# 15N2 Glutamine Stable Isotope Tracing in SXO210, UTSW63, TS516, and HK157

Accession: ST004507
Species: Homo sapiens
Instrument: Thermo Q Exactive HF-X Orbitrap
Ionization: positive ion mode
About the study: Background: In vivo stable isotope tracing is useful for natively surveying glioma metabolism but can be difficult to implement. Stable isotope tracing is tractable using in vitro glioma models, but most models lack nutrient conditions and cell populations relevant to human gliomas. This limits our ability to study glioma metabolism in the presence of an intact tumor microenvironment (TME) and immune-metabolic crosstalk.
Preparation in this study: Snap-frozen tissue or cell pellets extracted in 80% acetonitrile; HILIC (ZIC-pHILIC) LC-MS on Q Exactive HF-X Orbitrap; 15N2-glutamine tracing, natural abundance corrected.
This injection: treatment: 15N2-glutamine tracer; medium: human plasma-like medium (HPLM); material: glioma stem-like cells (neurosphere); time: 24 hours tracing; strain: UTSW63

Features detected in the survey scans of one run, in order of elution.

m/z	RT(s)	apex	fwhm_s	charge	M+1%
106.086	460	1.4e5	7	-	-
315.078	461	4.7e5	3	-	-
98.918	461	4.5e5	6	-	-
210.078	461	4.5e5	13	-	-
114.892	461	4.2e5	7	-	-
231.061	461	2.4e5	6	-	-
275.088	461	2.3e5	7	-	-
473.197	461	2.1e5	6	-	-
86.060	461	1.8e5	7	-	-
226.054	462	4.1e5	8	-	-
292.101	462	4.0e5	7	-	-
90.091	462	1.2e5	9	-	-
207.016	462	1.1e5	5	-	-
189.086	462	1.0e5	5	-	-
717.058	463	3.6e5	6	-	-
709.070	463	2.6e5	5	-	-
338.049	463	1.7e5	5	-	-
177.043	463	1.4e5	5	-	-
136.021	463	9.9e4	8	-	-
313.982	465	2.7e5	6	-	-
102.127	465	1.2e5	7	-	-
162.075	466	2.5e5	8	-	-
114.073	466	2.0e5	47	-	-
149.999	466	1.9e5	8	-	-
127.019	467	3.8e5	6	-	-
253.031	467	3.8e5	5	-	-
273.017	467	3.3e5	6	-	-
464.142	467	2.9e5	17	-	-
100.112	467	2.9e5	16	-	-
430.086	467	2.2e5	17	-	-
325.051	467	1.5e5	9	-	-
205.081	468	4.6e5	7	-	-
101.071	468	4.5e5	6	-	-
811.029	468	4.4e5	6	-	-
361.182	468	3.2e5	7	-	-
441.995	468	2.8e5	8	-	-
77.575	468	2.4e5	6	-	-
77.632	468	2.0e5	7	-	-
463.977	468	1.9e5	9	-	-
73.789	468	1.7e5	9	-	-
435.987	469	4.2e5	8	-	-
316.981	469	4.1e5	10	-	-
300.859	469	4.0e5	9	-	-
760.580	469	3.3e5	6	-	-
82.065	469	2.9e5	6	-	-
495.924	469	2.9e5	7	-	-
457.969	469	2.3e5	8	-	-
294.999	469	2.3e5	7	-	-
77.620	469	2.1e5	7	-	-
124.058	469	1.9e5	9	-	-
72.081	469	1.6e5	9	-	-
149.549	469	1.5e5	7	-	-
580.022	470	3.2e5	8	-	-
479.951	470	3.1e5	9	-	-
702.069	471	4.7e5	8	-	-
185.032	471	4.4e5	5	-	-
153.028	471	3.1e5	3	-	-
586.029	472	4.4e5	6	-	-
153.041	472	3.6e5	5	-	-
91.054	472	2.8e5	14	-	-
708.077	472	2.5e5	5	-	-
340.030	472	2.3e5	3	-	-
191.040	472	1.3e5	5	-	-
227.063	472	6.8e4	8	-	-
224.981	474	1.9e5	5	-	-
140.985	474	1.1e5	10	-	-
495.099	475	2.2e5	7	-	-
112.895	475	2.2e5	8	-	-
518.079	475	1.2e5	6	-	-
266.966	475	8.8e4	5	-	-
264.098	475	7.5e4	6	-	-
385.151	475	5.1e4	6	-	-
344.064	476	4.6e5	8	1	13
86.060	476	2.6e5	9	-	-
496.096	476	2.1e5	7	-	-
87.044	476	2.0e5	7	-	-
475.111	476	1.5e5	6	-	-
105.067	476	1.0e5	5	-	-
517.081	476	8.9e4	6	-	-
74.097	476	8.9e4	10	-	-
207.017	476	8.3e4	8	-	-
74.060	476	6.7e4	5	-	-
109.076	476	5.6e4	5	-	-
126.970	476	5.1e4	6	-	-
320.872	476	4.2e4	5	-	-
87.057	476	3.5e4	5	-	-
177.024	477	4.4e5	6	-	-
192.998	477	3.7e5	6	-	-
96.921	477	2.9e5	9	-	-
80.948	477	2.5e5	9	-	-
98.919	477	9.1e4	7	-	-
87.055	478	2.9e5	10	-	-
134.057	478	1.9e5	6	-	-
171.016	478	1.7e5	6	-	-
116.034	478	1.4e5	5	-	-
533.055	478	5.5e4	5	-	-
304.898	478	5.5e4	5	-	-
122.106	478	3.7e4	5	-	-
93.021	479	8.0e4	7	-	-
97.039	479	5.0e4	5	-	-
264.013	481	2.0e5	8	-	-
181.028	481	1.8e5	12	-	-
251.068	481	1.7e5	8	-	-
270.148	481	9.6e4	3	-	-
411.102	482	2.8e5	6	-	-
257.136	482	2.1e5	13	-	-
146.981	483	2.4e5	9	-	-
531.078	483	1.8e5	6	-	-
228.036	483	1.8e5	6	-	-
106.086	483	1.7e5	31	-	-
132.065	483	1.4e5	13	-	-
263.049	484	4.2e5	7	-	-
91.783	484	4.0e5	6	-	-
449.086	484	3.7e5	7	-	-
572.185	484	3.2e5	5	-	-
91.784	484	2.3e5	7	-	-
431.084	484	1.6e5	17	-	-
536.116	484	1.1e5	9	-	-
372.099	484	8.6e4	9	-	-
224.818	485	3.7e5	10	-	-
171.112	485	3.2e5	18	-	-
91.054	485	2.5e5	16	-	-
183.420	485	2.3e5	9	-	-
313.142	485	2.3e5	21	-	-
118.061	485	2.2e5	8	-	-
99.055	485	2.1e5	8	-	-
166.062	485	2.0e5	9	-	-
300.860	485	1.9e5	16	-	-
184.730	485	1.8e5	9	-	-
242.126	485	1.7e5	7	-	-
183.061	485	1.5e5	16	-	-
136.021	485	1.4e5	37	-	-
83.061	485	1.3e5	8	-	-
399.128	486	4.6e5	5	-	-
491.155	486	4.6e5	7	-	-
551.093	486	3.8e5	9	-	-
421.109	486	3.7e5	7	-	-
223.032	486	3.1e5	13	-	-
443.091	486	2.6e5	9	-	-
453.101	486	2.3e5	8	-	-
366.023	486	1.7e5	15	-	-
77.576	486	1.4e5	18	-	-
188.092	486	1.3e5	9	-	-
195.002	486	1.2e5	7	-	-
514.133	487	4.2e5	8	1	31
348.043	487	4.1e5	13	-	-
284.031	487	3.4e5	14	-	-
233.058	487	3.4e5	8	-	-
100.021	487	3.2e5	8	-	-
224.027	487	3.2e5	15	-	-
162.021	487	2.9e5	7	-	-
666.130	487	1.9e5	9	-	-
429.096	487	1.6e5	5	-	-
77.021	487	1.6e5	5	-	-
88.039	489	3.0e5	7	-	-
291.063	489	2.5e5	10	-	-
258.109	489	2.2e5	18	-	-
198.052	489	1.6e5	10	-	-
142.032	489	1.2e5	13	-	-
254.018	490	2.8e5	7	-	-
340.027	490	2.3e5	14	-	-
557.100	490	1.5e5	10	-	-
369.024	490	1.1e5	13	-	-
353.050	491	2.6e5	11	-	-
300.005	491	2.3e5	17	-	-
260.026	491	2.3e5	9	-	-
210.079	491	1.4e5	11	-	-
126.055	491	8.3e4	10	-	-
148.054	492	3.6e5	8	-	-
149.054	492	2.8e5	5	-	-
114.055	492	1.9e5	9	-	-
137.132	492	1.9e5	23	-	-
119.089	492	1.3e5	7	-	-
245.112	492	9.7e4	8	-	-
80.049	493	4.7e5	8	-	-
374.035	493	4.4e5	8	-	-
390.009	493	3.9e5	7	-	-
235.150	493	3.5e5	7	-	-
116.070	493	3.2e5	9	-	-
269.127	493	2.3e5	30	-	-
377.032	493	2.2e5	7	-	-
88.021	493	7.7e4	7	-	-
171.039	494	4.8e5	6	-	-
504.177	494	2.9e5	7	-	-
375.089	494	2.2e5	8	-	-
171.076	494	2.2e5	7	-	-
520.152	494	1.9e5	9	-	-
362.054	494	1.6e5	7	-	-
226.037	494	1.6e5	7	-	-
194.117	494	1.6e5	47	-	-
82.065	494	1.3e5	6	-	-
125.071	494	1.3e5	9	-	-
248.034	494	1.1e5	9	-	-
97.039	494	1.0e5	11	-	-
375.032	494	9.5e4	10	-	-
234.076	495	4.6e5	11	-	-
193.021	495	4.4e5	7	-	-
361.058	495	4.1e5	6	-	-
370.002	495	2.9e5	6	-	-
383.040	495	2.3e5	5	-	-
